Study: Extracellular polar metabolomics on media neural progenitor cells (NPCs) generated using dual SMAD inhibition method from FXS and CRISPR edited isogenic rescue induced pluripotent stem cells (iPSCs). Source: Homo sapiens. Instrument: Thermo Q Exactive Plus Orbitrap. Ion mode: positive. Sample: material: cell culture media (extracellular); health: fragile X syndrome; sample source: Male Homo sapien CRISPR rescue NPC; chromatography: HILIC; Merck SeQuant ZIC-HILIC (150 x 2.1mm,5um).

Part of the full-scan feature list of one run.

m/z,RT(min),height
627.298,2.53,1.3e5
174.112,2.53,1.3e5
542.265,2.53,1.2e5
200.184,2.53,1.1e5
72.045,2.53,9.1e4
592.353,2.55,4.4e5
393.151,2.55,4.1e5
79.055,2.55,3.8e5
569.256,2.55,3.3e5
232.040,2.55,3.2e5
680.405,2.55,3.1e5
212.118,2.55,2.9e5
400.217,2.55,2.8e5
161.165,2.55,2.3e5
503.311,2.55,2.0e5
532.296,2.55,1.7e5
613.376,2.55,1.7e5
556.405,2.55,1.5e5
386.201,2.55,1.5e5
586.291,2.55,1.2e5
805.418,2.55,1.2e5
211.180,2.55,1.1e5
614.446,2.55,1.0e5
296.037,2.57,2.5e5
382.279,2.57,2.4e5
326.180,2.57,2.3e5
569.350,2.57,2.3e5
440.321,2.57,2.2e5
126.074,2.57,2.0e5
298.033,2.57,1.9e5
430.228,2.57,1.9e5
221.993,2.57,1.8e5
444.279,2.57,1.7e5
371.227,2.57,1.5e5
174.128,2.57,1.4e5
340.196,2.57,1.4e5
665.418,2.57,1.4e5
532.332,2.57,1.2e5
178.133,2.57,1.2e5
591.362,2.57,1.1e5
442.337,2.57,1.1e5
370.206,2.60,3.0e5
444.243,2.60,2.3e5
533.339,2.60,2.1e5
547.337,2.60,1.9e5
144.048,2.60,1.6e5
379.248,2.60,1.4e5
583.272,2.60,1.3e5
525.230,2.62,4.5e5
629.314,2.62,3.8e5
192.138,2.62,3.6e5
585.287,2.62,3.5e5
613.282,2.62,2.8e5
657.308,2.62,2.7e5
636.379,2.62,2.7e5
414.232,2.62,2.7e5
458.259,2.62,2.5e5
539.246,2.62,2.4e5
761.391,2.62,2.2e5
502.285,2.62,2.1e5
488.269,2.62,2.0e5
621.392,2.62,2.0e5
768.457,2.62,1.9e5
498.363,2.62,1.8e5
549.330,2.62,1.7e5
546.312,2.62,1.7e5
634.363,2.62,1.7e5
525.324,2.62,1.6e5
181.026,2.62,1.6e5
384.222,2.62,1.4e5
84.045,2.62,1.4e5
133.076,2.62,1.3e5
745.360,2.62,1.3e5
784.488,2.62,1.3e5
435.163,2.62,1.1e5
666.389,2.62,1.0e5
541.261,2.64,4.6e5
474.290,2.64,4.2e5
481.204,2.64,4.1e5
518.317,2.64,3.2e5
363.141,2.64,2.6e5
407.167,2.64,2.3e5
445.287,2.64,2.1e5
717.366,2.64,2.0e5
114.070,2.64,1.9e5
356.191,2.64,1.9e5
311.169,2.64,1.8e5
400.253,2.64,1.8e5
701.334,2.64,1.5e5
828.514,2.64,1.2e5
546.487,2.64,1.1e5
849.443,2.64,1.0e5
318.246,2.64,1.0e5
172.096,2.67,2.9e5
150.077,2.67,2.2e5
373.226,2.67,1.8e5
219.122,2.67,1.5e5
94.065,2.67,1.4e5
312.165,2.67,1.3e5
312.201,2.67,1.1e5
518.280,2.67,1.0e5
87.056,2.67,8.7e4
91.055,2.69,3.6e5
267.144,2.69,3.4e5
182.048,2.69,9.8e4
138.091,2.71,2.5e5
162.058,2.71,2.1e5
222.112,2.71,1.1e5
126.091,2.71,9.5e4
215.102,2.76,8.3e4
177.095,2.76,8.1e4
252.144,2.76,7.0e4
257.149,2.76,6.2e4
89.060,2.79,3.0e5
141.138,2.79,9.0e4
119.085,2.79,7.8e4
148.116,2.79,7.7e4
327.201,2.81,3.5e5
423.162,2.81,1.5e5
154.053,2.81,1.1e5
500.379,2.81,1.0e5
674.344,2.81,7.6e4
281.116,2.81,7.5e4
127.050,2.81,6.0e4
130.050,2.83,8.2e4
149.082,2.83,7.2e4
250.987,2.83,6.2e4
171.185,2.86,1.3e5
178.114,2.86,1.3e5
393.209,2.86,9.5e4
126.103,2.88,3.3e5
314.180,2.88,2.0e5
622.363,2.88,1.4e5
671.324,2.88,5.9e4
184.108,2.88,5.8e4
206.138,2.91,1.7e5
202.107,2.91,9.5e4
221.016,2.91,7.7e4
136.076,2.91,6.1e4
91.055,2.93,4.4e5
118.090,2.93,7.4e4
115.076,2.95,7.8e4
125.038,2.95,7.1e4
534.312,2.98,1.4e5
313.175,2.98,8.0e4
118.123,2.98,7.2e4
251.185,2.98,6.7e4
673.340,3.00,2.1e5
578.337,3.00,1.3e5
122.086,3.00,6.6e4
177.139,3.00,6.0e4
139.123,3.00,5.2e4
358.206,3.03,2.6e5
402.233,3.03,2.3e5
490.285,3.03,1.7e5
630.317,3.03,9.4e4
119.085,3.03,5.4e4
304.299,3.05,4.5e5
446.259,3.05,1.9e5
89.071,3.05,1.1e5
309.227,3.05,9.8e4
558.420,3.05,9.6e4
511.214,3.05,9.2e4
555.240,3.05,8.3e4
165.066,3.05,8.0e4
192.113,3.05,5.7e4
284.170,3.07,3.9e5
150.128,3.07,1.7e5
208.154,3.07,5.4e4
211.180,3.10,8.3e4
197.128,3.10,5.6e4
123.050,3.12,4.2e5
310.248,3.12,3.1e5
178.114,3.12,2.0e5
186.221,3.12,1.1e5
123.069,3.14,1.5e5
79.042,3.14,1.5e5
158.117,3.14,8.0e4
119.060,3.17,2.7e5
177.095,3.17,6.8e4
200.092,3.17,6.2e4
405.322,3.19,4.6e5
451.193,3.19,2.2e5
164.082,3.19,1.6e5
322.134,3.19,9.9e4
377.120,3.19,8.9e4
130.050,3.19,7.1e4
72.045,3.19,6.3e4
263.149,3.19,5.5e4
319.079,3.19,5.4e4
282.154,3.22,1.4e5
241.154,3.22,1.3e5
258.279,3.22,1.2e5
164.056,3.22,9.1e4
303.141,3.22,8.7e4
147.055,3.22,7.4e4
176.118,3.22,6.9e4
495.220,3.24,2.0e5
105.045,3.24,1.5e5
289.125,3.24,1.4e5
